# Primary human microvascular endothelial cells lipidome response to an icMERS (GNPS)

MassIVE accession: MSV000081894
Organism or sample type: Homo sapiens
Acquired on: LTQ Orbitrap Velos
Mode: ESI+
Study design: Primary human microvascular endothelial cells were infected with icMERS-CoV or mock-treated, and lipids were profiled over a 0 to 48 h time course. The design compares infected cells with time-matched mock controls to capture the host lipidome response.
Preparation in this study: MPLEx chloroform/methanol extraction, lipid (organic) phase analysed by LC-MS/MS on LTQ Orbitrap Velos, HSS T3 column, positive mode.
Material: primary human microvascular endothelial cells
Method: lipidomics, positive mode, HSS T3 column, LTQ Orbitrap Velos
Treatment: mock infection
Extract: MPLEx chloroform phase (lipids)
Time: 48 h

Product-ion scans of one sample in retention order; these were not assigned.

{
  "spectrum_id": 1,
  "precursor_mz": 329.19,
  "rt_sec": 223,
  "masses": [98.983, 109.101, 113.059, 123.079, 123.116, 125.096, 149.059, 151.072, 174.991, 176.988, 179.067, 211.074, 245.087, 255.118, 266.134, 269.126],
  "heights": [100, 1, 2, 2, 2, 1, 3, 1, 9, 4, 2, 1, 2, 2, 1, 4]
}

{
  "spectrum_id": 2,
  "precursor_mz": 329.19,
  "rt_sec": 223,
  "masses": [99.080, 123.156, 175.088, 177.056, 179.130, 187.158, 201.210, 211.068, 217.187, 250.974, 252.984, 255.117, 269.248, 273.150, 283.163, 287.150, 293.212, 294.182, 297.212, 301.213, 311.227, 312.270],
  "heights": [3, 6, 11, 6, 2, 2, 4, 3, 2, 47, 100, 4, 5, 3, 7, 4, 7, 3, 6, 2, 38, 13]
}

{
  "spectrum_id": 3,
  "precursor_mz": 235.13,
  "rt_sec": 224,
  "masses": [113.075, 119.135, 121.146, 123.166, 135.097, 147.184, 149.123, 151.106, 161.207, 163.140, 165.098, 167.105, 173.199, 175.129, 177.119, 179.133, 189.145, 191.136, 193.127, 199.241, 207.235, 217.092],
  "heights": [26, 1, 1, 3, 3, 1, 3, 2, 4, 2, 2, 24, 1, 7, 6, 7, 9, 3, 6, 2, 4, 100]
}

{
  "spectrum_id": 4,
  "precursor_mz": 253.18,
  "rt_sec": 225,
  "masses": [113.141, 123.101, 137.121, 140.174, 147.048, 149.180, 153.046, 175.186, 177.111, 179.165, 183.152, 189.179, 193.161, 194.197, 195.132, 197.100, 207.173, 211.145, 217.199, 221.171, 235.149, 236.157],
  "heights": [4, 12, 4, 3, 3, 4, 3, 6, 6, 6, 5, 4, 10, 3, 18, 6, 7, 6, 17, 8, 100, 3]
}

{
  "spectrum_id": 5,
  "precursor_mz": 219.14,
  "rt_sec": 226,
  "masses": [97.091, 109.150, 119.130, 121.028, 123.140, 131.111, 135.138, 145.068, 147.102, 149.089, 159.197, 161.084, 163.214, 173.114, 175.199, 177.093, 187.239, 190.212, 191.111, 192.214, 201.107, 202.152],
  "heights": [7, 5, 3, 5, 5, 5, 21, 5, 4, 37, 6, 21, 11, 9, 12, 18, 3, 3, 23, 8, 100, 8]
}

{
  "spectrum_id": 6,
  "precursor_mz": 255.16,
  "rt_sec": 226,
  "masses": [113.052, 123.054, 137.018, 138.076, 139.073, 140.096, 153.092, 154.058, 167.109, 181.054, 183.031, 191.136, 193.237, 195.118, 197.120, 198.947, 209.182, 219.172, 223.118, 227.089, 237.164, 238.120],
  "heights": [5, 25, 17, 8, 4, 4, 3, 4, 5, 40, 4, 6, 3, 40, 11, 4, 12, 14, 5, 6, 100, 6]
}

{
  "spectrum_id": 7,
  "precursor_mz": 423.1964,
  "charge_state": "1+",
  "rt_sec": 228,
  "masses": [193.167, 223.202, 235.140, 249.188, 251.140, 265.190, 279.263, 291.194, 293.195, 305.207, 307.296, 309.261, 323.277, 335.149, 341.198, 349.161, 363.259, 365.309, 377.387, 391.290, 405.379, 414.845],
  "heights": [16, 11, 13, 14, 28, 15, 12, 26, 17, 10, 10, 13, 10, 23, 17, 27, 100, 43, 11, 17, 42, 20]
}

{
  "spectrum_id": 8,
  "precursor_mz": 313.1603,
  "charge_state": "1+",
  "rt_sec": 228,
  "masses": [123.082, 137.021, 138.099, 155.178, 167.147, 179.097, 181.090, 183.056, 195.097, 197.075, 205.133, 213.137, 225.251, 231.125, 237.171, 239.179, 253.132, 255.050, 267.114, 281.186, 295.157, 299.277],
  "heights": [15, 20, 8, 3, 5, 5, 100, 39, 51, 17, 4, 3, 9, 4, 5, 19, 13, 60, 4, 11, 24, 4]
}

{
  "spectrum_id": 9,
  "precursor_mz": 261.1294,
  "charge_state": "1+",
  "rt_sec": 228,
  "masses": [123.101, 134.844, 139.138, 149.037, 159.111, 163.159, 177.158, 185.182, 187.197, 191.230, 197.188, 203.143, 205.175, 215.145, 219.210, 225.256, 226.127, 229.101, 231.215, 233.181, 243.143, 244.195],
  "heights": [5, 5, 17, 18, 4, 6, 5, 9, 6, 7, 4, 32, 17, 34, 14, 5, 5, 9, 11, 16, 100, 11]
}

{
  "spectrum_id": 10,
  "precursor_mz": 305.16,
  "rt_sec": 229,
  "masses": [149.156, 165.194, 183.202, 191.207, 205.169, 217.193, 223.032, 229.182, 233.088, 245.258, 247.207, 249.255, 259.152, 261.301, 263.242, 269.296, 271.224, 273.226, 275.232, 277.285, 287.202, 288.185],
  "heights": [14, 7, 10, 8, 10, 12, 23, 15, 11, 35, 30, 16, 25, 16, 8, 13, 14, 23, 9, 10, 100, 9]
}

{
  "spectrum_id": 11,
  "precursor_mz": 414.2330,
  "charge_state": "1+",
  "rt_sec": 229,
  "masses": [221.198, 223.195, 237.215, 255.153, 265.214, 281.184, 282.160, 295.183, 296.186, 297.198, 309.269, 332.019, 339.314, 353.304, 354.256, 355.322, 356.232, 357.167, 382.307, 395.353, 396.266, 397.253],
  "heights": [14, 16, 12, 18, 10, 29, 12, 30, 9, 12, 12, 17, 25, 35, 30, 21, 32, 12, 10, 9, 43, 100]
}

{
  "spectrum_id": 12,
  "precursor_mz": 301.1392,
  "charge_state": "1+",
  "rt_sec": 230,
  "masses": [139.093, 164.919, 211.094, 213.108, 245.077, 273.051, 301.140],
  "heights": [1, 1, 1, 1, 1, 1, 100]
}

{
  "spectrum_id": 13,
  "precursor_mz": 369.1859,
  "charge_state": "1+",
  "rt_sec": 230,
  "masses": [105.080, 123.075, 137.064, 177.105, 179.119, 181.150, 183.125, 193.110, 195.185, 197.124, 221.201, 223.075, 235.157, 237.203, 251.124, 253.167, 287.174, 295.154, 309.235, 311.187, 313.159, 351.244],
  "heights": [13, 19, 15, 24, 15, 21, 17, 14, 13, 40, 15, 12, 28, 58, 17, 13, 52, 74, 100, 18, 12, 20]
}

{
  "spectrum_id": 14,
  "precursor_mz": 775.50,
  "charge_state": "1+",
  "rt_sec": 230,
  "masses": [398.239, 399.243, 400.246],
  "heights": [61, 100, 58]
}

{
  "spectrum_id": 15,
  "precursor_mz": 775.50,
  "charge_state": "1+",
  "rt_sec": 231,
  "masses": [398.368, 399.326, 400.238, 400.846],
  "heights": [58, 100, 55, 2]
}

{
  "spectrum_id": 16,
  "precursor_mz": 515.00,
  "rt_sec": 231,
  "masses": [104.992, 186.995, 268.997],
  "heights": [27, 100, 76]
}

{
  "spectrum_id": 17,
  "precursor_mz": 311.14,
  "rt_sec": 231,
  "masses": [123.041, 137.057, 139.072, 165.088, 167.104, 179.067, 179.104, 181.083, 183.062, 193.082, 195.099, 221.114, 223.093, 223.130, 237.109, 237.145, 251.124, 251.161, 253.104, 253.140, 293.135, 293.171],
  "heights": [81, 15, 21, 17, 14, 28, 22, 100, 16, 34, 23, 31, 15, 28, 67, 16, 44, 22, 34, 72, 17, 14]
}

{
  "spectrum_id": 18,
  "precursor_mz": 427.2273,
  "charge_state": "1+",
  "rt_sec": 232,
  "masses": [137.011, 177.143, 181.076, 183.034, 193.094, 195.075, 197.064, 221.077, 223.127, 235.111, 237.112, 253.150, 255.148, 279.154, 293.173, 295.149, 307.095, 345.087, 353.187, 367.245, 395.199, 410.242],
  "heights": [17, 22, 22, 19, 15, 38, 15, 17, 15, 74, 25, 15, 52, 23, 27, 73, 19, 35, 79, 100, 17, 33]
}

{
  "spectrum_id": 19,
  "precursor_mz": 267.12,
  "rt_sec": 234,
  "masses": [119.030, 121.134, 123.129, 137.104, 139.103, 151.102, 153.081, 165.190, 169.155, 179.063, 185.099, 193.104, 195.125, 197.117, 207.182, 209.106, 211.152, 221.211, 225.213, 231.198, 235.188, 249.136],
  "heights": [8, 12, 17, 7, 8, 7, 7, 5, 17, 35, 7, 52, 6, 15, 23, 66, 5, 12, 6, 18, 8, 100]
}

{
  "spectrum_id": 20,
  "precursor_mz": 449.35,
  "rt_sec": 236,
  "masses": [164.920, 306.850, 376.258, 449.348],
  "heights": [4, 26, 100, 30]
}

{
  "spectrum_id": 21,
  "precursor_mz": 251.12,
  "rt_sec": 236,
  "masses": [123.080, 123.116, 128.953, 129.054, 135.081, 140.106, 149.059, 151.073, 159.116, 163.109, 167.106, 178.086, 187.147, 191.105, 191.143, 193.083, 193.123, 205.121, 209.154, 233.116, 233.152, 251.124],
  "heights": [3, 1, 3, 1, 1, 1, 6, 1, 1, 2, 1, 2, 1, 1, 1, 24, 1, 6, 1, 13, 2, 100]
}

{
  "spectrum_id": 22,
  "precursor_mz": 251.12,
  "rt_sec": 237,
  "masses": [113.146, 117.145, 123.062, 128.988, 147.166, 149.081, 163.197, 167.140, 175.175, 177.183, 179.185, 187.194, 189.198, 191.176, 193.079, 195.129, 205.109, 209.098, 215.134, 223.264, 233.094, 234.211],
  "heights": [2, 3, 16, 3, 2, 2, 3, 2, 8, 2, 2, 3, 2, 7, 24, 5, 4, 10, 6, 2, 100, 3]
}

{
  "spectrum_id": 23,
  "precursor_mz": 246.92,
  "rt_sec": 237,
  "masses": [125.059, 125.096, 135.079, 147.080, 149.059, 149.095, 163.111, 164.920, 173.095, 175.111, 177.090, 187.111, 189.089, 189.127, 191.106, 201.126, 205.121, 206.908, 215.089, 219.137, 229.121, 229.158],
  "heights": [1, 1, 2, 2, 16, 3, 2, 100, 2, 2, 5, 2, 1, 3, 16, 8, 1, 1, 3, 10, 2, 7]
}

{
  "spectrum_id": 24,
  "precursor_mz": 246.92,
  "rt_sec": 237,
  "masses": [125.108, 133.173, 135.097, 149.115, 151.162, 163.182, 164.941, 171.194, 173.147, 175.136, 177.084, 187.204, 189.136, 191.149, 201.215, 204.141, 211.172, 215.082, 217.102, 219.165, 229.135, 230.203],
  "heights": [5, 2, 7, 16, 3, 6, 33, 2, 9, 6, 15, 9, 18, 58, 19, 3, 3, 8, 4, 43, 100, 5]
}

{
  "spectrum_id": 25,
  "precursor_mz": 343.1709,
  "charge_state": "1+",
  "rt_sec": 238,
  "masses": [123.036, 137.083, 138.079, 139.027, 181.035, 183.139, 195.150, 197.080, 211.047, 225.142, 227.197, 237.166, 243.144, 251.162, 253.114, 255.105, 269.089, 271.044, 283.243, 299.045, 311.223, 325.280],
  "heights": [17, 9, 4, 6, 12, 10, 19, 16, 33, 6, 4, 6, 6, 6, 4, 100, 28, 5, 19, 7, 11, 23]
}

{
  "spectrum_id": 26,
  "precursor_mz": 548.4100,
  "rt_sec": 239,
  "masses": [157.133, 171.149, 172.152, 173.164, 376.258, 377.261],
  "heights": [1, 100, 63, 43, 14, 32]
}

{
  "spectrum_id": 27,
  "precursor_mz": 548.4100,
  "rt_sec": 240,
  "masses": [154.112, 155.202, 156.175, 171.183, 172.156, 173.144, 376.321, 377.296, 378.320, 531.345],
  "heights": [2, 1, 1, 100, 70, 79, 28, 33, 2, 3]
}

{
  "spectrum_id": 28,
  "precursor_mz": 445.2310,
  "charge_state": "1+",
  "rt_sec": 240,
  "masses": [123.041, 128.952, 137.057, 139.072, 164.920, 181.083, 183.063, 195.098, 197.114, 237.145, 239.125, 253.140, 255.118, 255.155, 297.164, 311.182, 313.161, 313.197, 329.160, 341.017, 371.206, 385.254],
  "heights": [25, 18, 32, 17, 16, 69, 24, 88, 20, 23, 52, 100, 27, 29, 16, 31, 51, 43, 14, 14, 74, 44]
}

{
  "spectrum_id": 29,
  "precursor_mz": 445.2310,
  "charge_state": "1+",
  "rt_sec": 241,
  "masses": [137.112, 171.159, 181.149, 195.078, 197.105, 239.227, 253.236, 255.206, 309.197, 311.268, 313.246, 315.319, 327.324, 329.189, 333.152, 371.205, 385.267, 415.282, 427.373, 428.479, 429.223, 436.839],
  "heights": [13, 17, 18, 50, 15, 17, 41, 28, 9, 26, 62, 13, 14, 14, 14, 100, 52, 13, 30, 20, 56, 30]
}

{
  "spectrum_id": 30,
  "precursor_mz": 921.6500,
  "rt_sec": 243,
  "masses": [291.170, 408.676, 589.000, 620.759, 635.164, 649.443, 719.228, 750.556, 751.608, 781.088, 785.255, 785.924, 800.927, 807.465, 839.832, 861.227, 877.338, 884.514, 886.475, 889.721, 902.973, 903.955],
  "heights": [53, 62, 73, 76, 48, 46, 43, 55, 100, 43, 60, 51, 70, 83, 40, 77, 41, 93, 100, 66, 62, 52]
}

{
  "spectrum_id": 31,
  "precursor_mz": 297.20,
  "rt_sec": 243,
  "masses": [102.090, 123.041, 140.143, 151.072, 165.088, 181.083, 183.062, 195.098, 196.096, 213.108, 221.150, 227.124, 233.150, 239.124, 253.190, 265.176, 279.229, 297.201],
  "heights": [1, 1, 2, 10, 42, 3, 2, 100, 2, 1, 1, 60, 1, 1, 2, 2, 1, 27]
}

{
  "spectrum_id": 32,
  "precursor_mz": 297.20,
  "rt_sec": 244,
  "masses": [102.101, 123.101, 165.179, 179.166, 181.126, 183.204, 195.113, 196.120, 209.175, 213.077, 223.172, 227.112, 233.158, 237.175, 239.205, 243.214, 251.280, 253.171, 261.222, 265.157, 279.191, 280.229],
  "heights": [3, 2, 4, 6, 5, 2, 17, 22, 4, 2, 3, 100, 3, 4, 3, 2, 4, 5, 2, 5, 34, 3]
}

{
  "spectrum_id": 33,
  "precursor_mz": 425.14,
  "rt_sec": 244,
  "masses": [93.951, 123.041, 128.953, 137.057, 163.865, 164.920, 171.148, 179.069, 209.081, 225.921, 237.110, 277.133, 283.070, 293.136, 293.169, 306.850, 326.913, 351.179, 365.225, 379.267],
  "heights": [30, 89, 100, 57, 34, 64, 39, 29, 35, 29, 48, 36, 28, 47, 55, 42, 34, 68, 70, 43]
}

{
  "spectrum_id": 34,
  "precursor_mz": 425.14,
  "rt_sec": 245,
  "masses": [171.115, 193.028, 197.116, 221.159, 251.039, 253.203, 293.239, 307.105, 324.936, 337.283, 341.196, 343.314, 351.337, 365.294, 367.275, 380.386, 389.418, 393.354, 395.106, 407.355, 408.326, 417.478],
  "heights": [43, 15, 16, 15, 15, 15, 47, 22, 15, 17, 15, 19, 45, 63, 27, 13, 13, 16, 15, 85, 100, 15]
}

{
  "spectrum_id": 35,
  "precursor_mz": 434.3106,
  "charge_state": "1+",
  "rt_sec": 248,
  "masses": [123.057, 157.135, 248.182, 283.224, 307.076, 321.020, 322.053, 322.962, 352.994, 360.316, 361.349, 376.270, 388.231, 389.254, 390.735, 392.253, 399.134, 402.479, 416.194, 417.395, 425.062, 426.322],
  "heights": [7, 9, 8, 9, 10, 7, 7, 35, 8, 8, 7, 100, 10, 63, 7, 10, 17, 7, 43, 33, 7, 13]
}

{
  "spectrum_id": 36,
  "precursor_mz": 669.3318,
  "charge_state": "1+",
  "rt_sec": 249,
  "masses": [151.118, 221.197, 277.249, 294.335, 295.261, 326.934, 339.968, 446.156, 570.092, 596.296, 651.112, 652.320, 653.383, 660.025],
  "heights": [1, 1, 5, 1, 59, 2, 23, 1, 2, 2, 11, 100, 2, 1]
}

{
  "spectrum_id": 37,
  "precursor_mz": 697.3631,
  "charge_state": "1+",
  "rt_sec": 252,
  "masses": [151.101, 165.205, 305.372, 322.387, 323.358, 339.995, 361.326, 468.509, 531.183, 605.017, 612.353, 678.254, 679.180, 680.332, 688.473],
  "heights": [2, 2, 14, 6, 76, 26, 1, 1, 1, 2, 1, 3, 10, 100, 1]
}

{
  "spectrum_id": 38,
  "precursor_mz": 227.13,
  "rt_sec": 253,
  "masses": [57.962, 109.150, 121.141, 123.047, 125.113, 135.142, 137.075, 139.174, 141.168, 153.123, 154.142, 165.204, 167.148, 169.090, 171.169, 173.216, 179.205, 191.194, 195.163, 199.246, 209.157, 210.255],
  "heights": [2, 3, 2, 8, 3, 2, 2, 5, 4, 10, 2, 6, 9, 100, 3, 4, 2, 21, 4, 7, 93, 11]
}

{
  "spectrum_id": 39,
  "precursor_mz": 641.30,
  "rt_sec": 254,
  "masses": [249.285, 257.146, 267.322, 281.261, 284.346, 340.038, 510.781, 521.541, 524.135, 527.033, 540.904, 542.040, 543.762, 562.294, 570.111, 579.897, 597.140, 609.577, 619.836, 622.914, 624.303, 633.273],
  "heights": [4, 2, 39, 1, 2, 33, 2, 1, 1, 1, 2, 1, 1, 2, 2, 1, 2, 3, 5, 14, 100, 8]
}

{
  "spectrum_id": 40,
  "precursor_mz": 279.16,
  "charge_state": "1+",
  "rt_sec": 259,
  "masses": [109.114, 123.158, 141.173, 149.081, 167.129, 177.148, 181.112, 195.249, 203.222, 204.079, 205.065, 207.138, 209.111, 215.240, 219.154, 221.176, 223.173, 233.268, 237.301, 243.257, 261.171, 262.201],
  "heights": [2, 2, 1, 24, 3, 2, 2, 1, 2, 3, 100, 1, 1, 2, 3, 5, 3, 3, 2, 4, 29, 2]
}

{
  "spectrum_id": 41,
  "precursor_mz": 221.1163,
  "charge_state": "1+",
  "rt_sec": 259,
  "masses": [99.043, 123.080, 135.080, 137.059, 147.080, 149.059, 149.095, 151.075, 151.112, 161.096, 161.132, 163.112, 165.054, 165.090, 175.075, 175.111, 179.106, 193.085, 193.122, 203.106, 203.142, 221.116],
  "heights": [12, 2, 2, 3, 2, 15, 2, 3, 2, 3, 2, 3, 12, 3, 2, 6, 7, 6, 7, 10, 4, 100]
}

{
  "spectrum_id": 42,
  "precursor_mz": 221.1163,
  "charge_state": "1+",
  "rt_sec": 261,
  "masses": [89.115, 99.075, 113.061, 119.128, 123.143, 125.114, 127.124, 132.163, 133.124, 135.134, 137.128, 149.121, 159.132, 161.168, 165.070, 175.124, 177.075, 179.087, 185.066, 193.089, 203.116, 204.010],
  "heights": [2, 38, 2, 4, 6, 3, 2, 9, 23, 2, 3, 12, 1, 14, 19, 11, 8, 14, 3, 13, 100, 9]
}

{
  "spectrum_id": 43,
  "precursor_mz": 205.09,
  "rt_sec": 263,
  "masses": [90.127, 109.144, 119.080, 130.146, 131.161, 132.156, 133.100, 137.087, 143.169, 144.112, 146.129, 147.151, 148.169, 149.123, 159.144, 163.125, 169.101, 170.145, 175.100, 177.179, 187.161, 188.072],
  "heights": [2, 9, 5, 4, 9, 1, 6, 9, 7, 2, 1, 18, 1, 27, 13, 36, 4, 9, 4, 36, 100, 45]
}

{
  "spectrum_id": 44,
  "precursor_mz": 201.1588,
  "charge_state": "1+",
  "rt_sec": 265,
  "masses": [58.014, 74.100, 82.111, 101.124, 102.138, 103.098, 111.129, 127.167, 128.076, 138.145, 141.081, 143.130, 145.111, 153.124, 154.125, 156.153, 166.008, 168.182, 171.108, 173.186, 183.091, 184.139],
  "heights": [7, 100, 7, 4, 14, 3, 6, 2, 4, 65, 2, 3, 4, 6, 4, 38, 1, 30, 60, 15, 54, 19]
}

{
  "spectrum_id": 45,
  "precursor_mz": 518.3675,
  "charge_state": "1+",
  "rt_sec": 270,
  "masses": [142.159, 143.117, 143.162, 171.149],
  "heights": [54, 100, 21, 1]
}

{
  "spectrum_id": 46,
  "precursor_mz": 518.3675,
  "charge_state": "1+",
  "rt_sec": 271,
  "masses": [142.132, 143.098, 415.290, 483.300, 500.609, 501.446, 509.812],
  "heights": [28, 100, 1, 2, 3, 13, 8]
}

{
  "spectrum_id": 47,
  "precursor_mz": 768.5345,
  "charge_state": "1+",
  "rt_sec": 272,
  "masses": [376.320, 391.324, 392.165, 393.357, 397.323, 410.302, 528.353, 629.854, 645.456, 653.927, 677.574, 707.417, 708.470, 723.670, 724.552, 733.516, 736.559, 750.092, 750.905, 751.539, 752.535, 759.799],
  "heights": [2, 1, 2, 6, 2, 2, 2, 2, 2, 2, 3, 2, 1, 7, 3, 3, 2, 5, 9, 100, 3, 8]
}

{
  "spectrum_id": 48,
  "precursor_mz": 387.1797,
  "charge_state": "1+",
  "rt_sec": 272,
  "masses": [103.054, 105.069, 119.049, 123.041, 137.057, 171.149, 175.014, 181.083, 183.062, 187.144, 195.099, 197.078, 231.077, 253.140, 255.119, 255.156, 275.067, 313.161, 313.197, 327.213, 331.129],
  "heights": [2, 100, 2, 2, 1, 4, 2, 4, 8, 1, 6, 1, 1, 1, 11, 2, 1, 4, 1, 1, 15]
}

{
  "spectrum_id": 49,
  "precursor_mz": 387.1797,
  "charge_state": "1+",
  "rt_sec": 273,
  "masses": [97.055, 105.079, 119.072, 127.029, 137.052, 145.032, 171.149, 181.108, 183.028, 187.124, 195.105, 197.102, 233.196, 245.131, 255.128, 263.068, 265.105, 281.088, 313.186, 327.240, 331.177, 369.185],
  "heights": [4, 100, 7, 15, 5, 4, 20, 6, 11, 5, 16, 4, 6, 4, 29, 14, 9, 43, 17, 6, 58, 10]
}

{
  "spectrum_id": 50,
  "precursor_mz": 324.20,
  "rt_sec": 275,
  "masses": [140.136, 152.067, 173.134, 193.124, 209.177, 211.116, 236.973, 239.137, 240.068, 249.218, 251.251, 255.141, 265.130, 266.146, 267.166, 278.208, 279.218, 289.153, 292.225, 306.172, 307.256, 316.158],
  "heights": [34, 26, 16, 14, 15, 26, 12, 21, 32, 16, 15, 92, 18, 15, 15, 12, 22, 29, 13, 100, 42, 12]
}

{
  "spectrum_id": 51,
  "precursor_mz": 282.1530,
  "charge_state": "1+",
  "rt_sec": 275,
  "masses": [133.049, 133.085, 140.143, 177.075, 177.111, 211.140, 221.100, 222.149, 250.176, 264.196, 265.127, 265.161, 265.169, 282.152],
  "heights": [50, 31, 2, 36, 32, 1, 4, 1, 2, 2, 100, 2, 1, 11]
}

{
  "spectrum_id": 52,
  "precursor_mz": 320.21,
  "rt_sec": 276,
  "masses": [99.094, 113.093, 115.058, 123.077, 127.033, 139.136, 157.095, 167.142, 169.140, 185.091, 195.147, 211.230, 227.071, 235.133, 243.232, 245.102, 246.141, 267.190, 275.197, 285.162, 302.177, 303.151],
  "heights": [8, 16, 3, 9, 9, 9, 7, 6, 4, 20, 4, 3, 11, 7, 3, 13, 4, 5, 4, 38, 34, 100]
}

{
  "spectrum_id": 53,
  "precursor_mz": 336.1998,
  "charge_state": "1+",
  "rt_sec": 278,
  "masses": [97.048, 101.109, 115.137, 123.033, 141.169, 169.135, 201.231, 234.121, 243.291, 250.229, 252.258, 261.252, 273.262, 278.243, 290.344, 291.272, 300.328, 301.290, 304.194, 308.271, 318.228, 319.200],
  "heights": [6, 6, 11, 24, 6, 11, 8, 6, 8, 4, 17, 5, 9, 9, 7, 19, 5, 11, 6, 9, 100, 31]
}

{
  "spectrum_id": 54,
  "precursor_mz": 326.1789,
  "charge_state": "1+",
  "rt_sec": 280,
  "masses": [89.114, 133.072, 177.169, 211.178, 221.100, 255.238, 256.164, 309.155, 326.180],
  "heights": [4, 19, 4, 2, 31, 6, 2, 100, 4]
}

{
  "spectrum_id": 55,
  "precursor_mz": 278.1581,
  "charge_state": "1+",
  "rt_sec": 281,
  "masses": [93.993, 121.087, 129.090, 143.890, 145.886, 149.059, 164.107, 174.141, 178.122, 178.932, 192.159, 203.119, 203.887, 215.215, 218.150, 221.118, 222.121, 260.163],
  "heights": [36, 73, 59, 35, 39, 45, 100, 31, 55, 37, 96, 35, 37, 35, 51, 39, 96, 94]
}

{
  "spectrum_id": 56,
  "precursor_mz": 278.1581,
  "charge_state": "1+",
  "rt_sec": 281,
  "masses": [97.103, 99.114, 101.094, 115.046, 125.148, 129.072, 143.171, 156.063, 169.161, 187.143, 204.136, 205.254, 215.043, 218.217, 220.097, 221.063, 242.217, 243.189, 244.171, 250.173, 260.157, 261.176],
  "heights": [10, 6, 8, 21, 10, 6, 9, 5, 7, 6, 33, 6, 91, 5, 8, 10, 6, 33, 5, 7, 100, 36]
}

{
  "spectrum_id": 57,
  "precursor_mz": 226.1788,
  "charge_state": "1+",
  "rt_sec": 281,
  "masses": [95.085, 97.101, 100.075, 107.085, 109.101, 111.080, 114.091, 121.101, 124.112, 128.107, 135.116, 138.127, 163.148, 173.132, 180.174, 181.158, 190.158, 191.143, 198.185, 208.169, 209.153, 226.180],
  "heights": [7, 5, 2, 5, 2, 3, 3, 6, 4, 2, 2, 4, 31, 8, 50, 15, 3, 2, 22, 64, 7, 100]
}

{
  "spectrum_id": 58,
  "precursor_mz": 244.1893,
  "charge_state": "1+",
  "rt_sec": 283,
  "masses": [102.091, 121.100, 123.080, 123.116, 124.112, 125.096, 140.843, 144.101, 149.060, 163.148, 167.106, 167.814, 173.133, 180.174, 181.158, 198.185, 208.169, 209.117, 209.153, 226.179, 229.094, 244.190],
  "heights": [9, 4, 2, 5, 3, 2, 3, 13, 3, 13, 5, 2, 4, 16, 6, 6, 34, 6, 4, 98, 4, 100]
}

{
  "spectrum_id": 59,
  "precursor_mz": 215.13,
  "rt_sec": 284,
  "masses": [95.079, 97.086, 101.092, 115.099, 116.089, 121.135, 123.088, 125.104, 137.107, 139.132, 155.186, 156.147, 157.189, 158.141, 159.201, 170.087, 173.219, 179.205, 181.171, 187.242, 197.081, 198.110],
  "heights": [10, 100, 5, 5, 2, 15, 46, 1, 7, 3, 13, 9, 11, 1, 3, 2, 2, 6, 14, 12, 30, 5]
}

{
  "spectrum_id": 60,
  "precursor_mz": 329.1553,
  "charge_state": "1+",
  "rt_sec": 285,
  "masses": [123.137, 136.131, 137.067, 138.120, 139.128, 165.145, 175.108, 181.094, 183.062, 195.176, 197.095, 211.240, 237.193, 239.125, 251.026, 252.986, 255.131, 269.239, 271.240, 297.292, 311.184, 312.286],
  "heights": [15, 4, 35, 7, 5, 6, 4, 17, 32, 13, 42, 5, 4, 9, 15, 29, 100, 16, 5, 4, 24, 7]
}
